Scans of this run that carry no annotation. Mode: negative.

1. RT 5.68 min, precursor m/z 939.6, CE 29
910.6;3 909.6;37 908.6;70 907.6;100 906.6;5 629.5;2 628.5;3 556.3;16 555.3;14 497.2;4

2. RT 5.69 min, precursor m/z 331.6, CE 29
331.3;26 314.3;22 313.2;100

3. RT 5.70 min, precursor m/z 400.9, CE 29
386.5;13 385.4;11 384.1;37 383.2;100 373.3;17 369.0;38 368.2;29 365.0;22 358.3;26 356.9;44
353.5;19 343.7;16 339.4;23 338.8;11 328.4;10 327.2;10 310.1;11 283.1;11 279.8;26 269.0;13
234.0;15 145.9;21

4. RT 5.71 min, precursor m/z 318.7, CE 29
318.5;100 302.3;3 299.5;24 298.5;86 297.5;17 285.2;3

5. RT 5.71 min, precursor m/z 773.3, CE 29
513.2;10 277.1;100

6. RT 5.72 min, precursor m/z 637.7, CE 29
319.5;5 318.4;100 317.4;5

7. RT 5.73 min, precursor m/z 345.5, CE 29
332.2;8 331.3;30 314.3;22 313.3;100

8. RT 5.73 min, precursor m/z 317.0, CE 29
316.6;100 305.5;9 298.5;31 297.6;88 296.3;17 286.0;5 285.3;8

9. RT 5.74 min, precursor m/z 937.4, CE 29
908.6;8 907.6;100 905.6;6 628.4;4 555.4;34 540.4;3 497.2;4

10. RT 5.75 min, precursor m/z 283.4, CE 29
283.3;100 266.2;12 265.3;91 239.0;2

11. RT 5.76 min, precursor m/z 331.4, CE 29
331.3;26 314.3;21 313.3;100

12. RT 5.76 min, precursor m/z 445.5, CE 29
428.5;5 427.4;15 416.4;13 415.5;39 332.3;5 331.2;20 314.2;21 313.2;100 295.3;6 191.0;12

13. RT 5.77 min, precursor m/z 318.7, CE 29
318.6;100 305.2;3 303.2;3 301.2;5 300.2;2 299.5;12 298.5;56 297.6;9 286.1;12 285.2;26
274.1;1 271.2;2 268.1;2 262.1;3 249.1;3 234.2;1 221.0;2 218.0;2

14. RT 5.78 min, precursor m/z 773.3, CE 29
641.7;7 513.2;9 277.1;100

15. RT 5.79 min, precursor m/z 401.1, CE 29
400.9;42 399.4;12 386.5;10 385.2;18 383.3;72 370.9;20 370.1;47 358.9;18 357.3;47 356.4;90
345.1;14 331.3;17 316.2;16 311.2;54 283.3;100 281.3;12 280.3;9 267.2;15 242.2;10 171.2;12
163.7;10 161.9;9

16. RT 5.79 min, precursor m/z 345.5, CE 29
332.4;7 331.4;30 314.3;23 313.3;100

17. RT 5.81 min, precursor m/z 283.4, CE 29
283.5;75 266.3;17 265.4;100 239.2;2 236.9;2 223.1;3

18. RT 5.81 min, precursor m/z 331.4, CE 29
331.4;27 314.3;22 313.3;100

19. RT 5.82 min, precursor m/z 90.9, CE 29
90.8;100 88.9;2 71.0;2 58.9;1

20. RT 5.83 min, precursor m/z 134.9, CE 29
134.8;10 90.8;100

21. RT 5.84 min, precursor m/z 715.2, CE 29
683.7;2 641.0;2 625.7;2 552.6;2 551.5;9 550.5;3 534.4;4 533.5;20 532.4;4 283.2;100
279.3;4

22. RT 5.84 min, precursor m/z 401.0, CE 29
401.1;43 398.6;17 385.4;19 384.6;41 383.4;27 382.7;17 373.1;62 370.7;17 369.6;14 369.0;16
357.2;63 353.7;14 311.3;29 295.0;21 288.4;23 286.9;12 283.3;100 280.3;17 269.1;13 262.3;35
251.1;15 185.2;14

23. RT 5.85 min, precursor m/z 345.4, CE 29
332.3;8 331.3;29 314.3;21 313.4;100

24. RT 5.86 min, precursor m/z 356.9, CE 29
357.3;7 355.2;4 332.3;4 331.4;17 314.4;26 313.3;100 296.4;5 295.3;25

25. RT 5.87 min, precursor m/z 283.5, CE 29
283.3;100 268.1;3 266.2;24 265.2;65 124.7;3

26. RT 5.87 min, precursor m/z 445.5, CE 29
428.5;5 427.4;15 416.5;12 415.5;36 332.4;5 331.3;19 314.4;20 313.4;100 295.4;5 191.0;11

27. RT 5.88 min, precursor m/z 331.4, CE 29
331.2;27 314.3;22 313.3;100

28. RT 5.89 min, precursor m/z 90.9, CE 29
90.7;100 88.8;2 71.9;1 70.8;1

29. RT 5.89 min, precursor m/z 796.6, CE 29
777.7;9 760.6;17 759.6;14 635.8;35 634.7;100 617.8;11 616.6;27 577.6;11 558.4;8 557.4;21
539.4;23 538.4;12 535.3;11 516.4;12 515.2;30 499.7;12 433.2;10 415.2;23 379.4;12 313.3;8
279.3;24 255.4;9

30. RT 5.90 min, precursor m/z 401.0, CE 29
388.1;18 386.4;25 385.1;21 383.3;100 382.4;30 373.6;34 372.8;23 369.4;21 364.3;26 357.3;52
355.6;27 339.2;25 332.2;20 325.0;25 315.4;19 311.4;80 283.4;47 280.2;28 269.2;58 261.3;22
232.3;21 150.1;25

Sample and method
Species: Nicotiana tabacum
Strain: White Burley
Method: LC-MS negative ion mode, Thermo LTQ
Material: leaf
Dataset: M-CMV infected Nicotiana tabacum
